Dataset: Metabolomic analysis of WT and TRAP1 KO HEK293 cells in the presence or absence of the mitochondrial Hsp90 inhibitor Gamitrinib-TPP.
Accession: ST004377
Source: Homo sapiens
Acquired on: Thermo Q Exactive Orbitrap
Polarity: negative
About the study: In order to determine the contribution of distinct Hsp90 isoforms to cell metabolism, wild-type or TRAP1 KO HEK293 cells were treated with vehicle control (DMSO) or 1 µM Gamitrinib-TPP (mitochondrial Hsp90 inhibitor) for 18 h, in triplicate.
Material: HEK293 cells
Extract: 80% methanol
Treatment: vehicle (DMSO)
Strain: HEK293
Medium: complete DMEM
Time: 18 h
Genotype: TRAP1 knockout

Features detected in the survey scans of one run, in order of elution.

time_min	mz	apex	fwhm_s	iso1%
7.32	141.011	7.9e4	25	-
7.32	218.092	7.1e4	6	-
7.32	334.086	6.1e4	14	-
7.32	244.100	3.0e4	12	-
7.32	219.087	2.8e4	19	-
7.32	102.010	2.7e4	9	-
7.34	202.109	2.6e4	14	-
7.36	382.110	2.0e5	14	14
7.36	437.214	1.4e5	10	31
7.36	146.082	9.4e4	11	-
7.36	184.098	7.1e4	12	-
7.36	322.088	6.0e4	12	-
7.36	371.180	5.8e4	12	-
7.36	249.055	5.6e4	14	-
7.36	240.085	4.3e4	12	-
7.36	278.059	2.7e4	9	-
7.38	267.074	1.9e5	17	17
7.38	322.077	1.1e5	14	-
7.38	464.113	6.8e4	14	-
7.38	303.081	5.0e4	10	-
7.38	219.101	4.8e4	12	-
7.38	142.026	4.2e4	46	-
7.38	398.084	3.9e4	11	-
7.38	144.041	3.3e4	43	-
7.38	321.081	3.0e4	11	-
7.38	349.077	2.4e4	18	-
7.40	176.093	2.0e5	15	9
7.40	276.062	5.8e4	14	-
7.40	459.196	3.0e4	11	-
7.42	316.080	5.3e4	14	-
7.42	404.092	3.9e4	12	-
7.42	286.091	3.3e4	11	-
7.42	180.067	2.6e4	33	-
7.42	486.094	2.5e4	5	-
7.42	155.035	2.4e4	99	-
7.42	358.065	2.3e4	11	-
7.44	344.070	2.6e4	10	-
7.49	100.986	2.7e4	40	-
7.49	144.981	2.4e4	348	-
7.53	91.030	5.6e4	10	-
